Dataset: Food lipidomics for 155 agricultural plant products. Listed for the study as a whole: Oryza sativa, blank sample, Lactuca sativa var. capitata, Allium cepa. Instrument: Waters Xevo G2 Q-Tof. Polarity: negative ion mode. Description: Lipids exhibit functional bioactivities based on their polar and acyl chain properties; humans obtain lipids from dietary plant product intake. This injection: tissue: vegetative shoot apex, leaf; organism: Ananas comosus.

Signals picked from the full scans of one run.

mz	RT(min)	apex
286.756	10.18	2.6e2
673.485	10.18	6.0e2
299.205	10.18	5.9e2
138.016	10.18	5.0e2
672.477	10.18	4.3e2
698.481	10.18	2.4e2
101.934	10.19	3.1e2
162.840	10.19	2.6e2
123.056	10.19	2.3e2
669.438	10.20	5.0e2
115.005	10.20	3.8e2
324.718	10.20	3.0e2
156.982	10.20	2.0e2
133.014	10.21	5.1e2
157.928	10.21	3.1e2
324.711	10.21	2.0e2
134.034	10.22	3.9e2
187.944	10.22	2.4e2
119.027	10.22	2.2e2
146.969	10.23	3.7e2
133.018	10.23	3.5e2
300.200	10.23	2.2e2
696.472	10.23	2.1e2
320.712	10.24	5.0e2
221.839	10.24	4.7e2
101.934	10.24	2.8e2
119.947	10.24	2.7e2
123.056	10.24	2.4e2
697.485	10.25	6.0e2
180.860	10.26	4.8e2
255.823	10.26	2.5e2
699.505	10.26	2.4e2
245.946	10.26	2.1e2
144.881	10.26	6.6e2
109.042	10.26	6.1e2
121.039	10.26	2.2e2
102.932	10.26	2.0e2
671.472	10.27	5.7e2
783.598	10.27	1.9e2
695.460	10.28	5.2e2
148.049	10.28	3.0e2
322.712	10.28	6.5e2
195.813	10.28	6.7e2
138.020	10.28	3.0e2
187.946	10.30	1.9e2
671.472	10.30	6.2e2
187.937	10.30	2.9e2
177.861	10.30	2.0e2
159.978	10.31	4.4e2
492.104	10.31	3.2e2
157.932	10.31	3.2e2
136.048	10.31	2.5e2
494.110	10.31	2.0e2
146.880	10.31	1.9e2
197.809	10.32	6.7e2
671.460	10.33	7.7e2
286.756	10.33	2.0e2
693.444	10.34	2.0e2
142.882	10.34	5.1e2
257.824	10.34	2.4e2
182.837	10.35	2.2e2
491.358	10.35	2.0e2
101.937	10.35	2.2e2
299.203	10.35	8.0e2
146.965	10.35	4.4e2
672.480	10.35	3.8e2
134.034	10.35	1.9e2
109.038	10.36	4.4e2
197.805	10.36	4.6e2
758.452	10.36	2.6e2
318.716	10.36	2.5e2
673.478	10.37	3.4e2
696.475	10.37	2.6e2
320.715	10.38	4.1e2
142.885	10.38	3.3e2
123.052	10.38	5.3e2
115.003	10.39	2.5e2
139.008	10.39	2.1e2
142.879	10.39	3.7e2
672.468	10.39	3.5e2
159.975	10.39	3.2e2
133.014	10.40	4.8e2
148.055	10.40	2.5e2
106.038	10.40	3.7e2
187.940	10.40	2.0e2
324.711	10.40	2.8e2
180.860	10.40	2.8e2
182.833	10.40	2.7e2
255.823	10.41	3.4e2
219.845	10.41	4.9e2
136.045	10.41	2.8e2
322.720	10.42	4.7e2
159.979	10.42	3.5e2
146.966	10.42	2.6e2
697.486	10.43	5.0e2
137.034	10.43	2.0e2
144.882	10.43	6.7e2
734.454	10.43	2.5e2
148.050	10.44	2.9e2
669.445	10.45	2.7e2
182.838	10.45	1.9e2
322.716	10.46	4.2e2
106.042	10.46	3.1e2
115.007	10.46	5.4e2
219.848	10.46	4.2e2
197.810	10.47	7.7e2
344.188	10.47	3.5e2
136.052	10.47	2.1e2
142.883	10.48	4.0e2
107.024	10.48	3.0e2
673.477	10.48	5.1e2
243.957	10.48	3.4e2
696.464	10.48	2.5e2
669.455	10.48	2.2e2
121.038	10.49	2.5e2
101.938	10.50	4.7e2
699.491	10.50	3.2e2
319.228	10.50	3.0e2
320.719	10.51	4.8e2
261.887	10.51	3.3e2
199.801	10.51	2.5e2
672.483	10.51	3.7e2
697.477	10.51	4.4e2
674.470	10.51	1.9e2
695.463	10.52	5.7e2
221.847	10.52	3.2e2
324.712	10.52	3.0e2
698.477	10.52	8.7e2
106.039	10.53	1.9e2
121.046	10.53	2.4e2
195.809	10.54	5.0e2
221.842	10.54	4.1e2
322.716	10.54	3.9e2
133.013	10.54	6.8e2
187.942	10.54	2.7e2
673.491	10.55	4.6e2
199.806	10.55	4.3e2
322.721	10.55	5.3e2
699.502	10.55	2.9e2
142.881	10.56	5.6e2
133.015	10.56	4.6e2
300.211	10.56	2.3e2
245.950	10.56	2.1e2
195.815	10.57	6.1e2
324.716	10.57	2.8e2
124.048	10.57	3.0e2
157.934	10.57	2.0e2
320.714	10.58	4.3e2
121.042	10.58	2.7e2
139.010	10.58	2.5e2
255.826	10.58	1.9e2
318.722	10.59	2.4e2
142.885	10.59	2.1e2
144.879	10.59	4.6e2
322.716	10.60	8.6e2
123.053	10.60	2.6e2
177.909	10.61	4.1e2
699.488	10.61	2.7e2
672.466	10.62	2.8e2
344.175	10.62	4.7e2
159.975	10.62	3.7e2
137.035	10.62	3.4e2
139.004	10.62	2.4e2
101.931	10.62	1.9e2
219.848	10.63	5.8e2
146.967	10.64	3.8e2
492.107	10.64	2.0e2
320.720	10.64	5.2e2
261.889	10.66	2.2e2
139.011	10.66	1.9e2
162.894	10.66	4.0e2
696.469	10.67	3.2e2
783.586	10.67	2.6e2
142.882	10.68	4.8e2
144.883	10.68	4.8e2
669.439	10.68	3.4e2
299.203	10.68	6.0e2
673.473	10.68	3.8e2
187.942	10.69	2.5e2
671.475	10.70	4.8e2
134.030	10.70	3.9e2
121.040	10.70	2.3e2
695.469	10.70	5.5e2
144.879	10.70	4.9e2
150.071	10.70	2.2e2
136.054	10.70	2.1e2
124.053	10.71	7.0e2
195.811	10.71	4.2e2
146.968	10.71	4.1e2
672.467	10.71	3.8e2
127.052	10.72	2.1e2
133.011	10.73	5.5e2
136.048	10.73	2.6e2
123.054	10.73	2.2e2
697.487	10.73	6.2e2
673.485	10.74	3.7e2
159.973	10.74	3.6e2
142.883	10.75	3.7e2
134.034	10.76	3.1e2
697.477	10.76	6.5e2
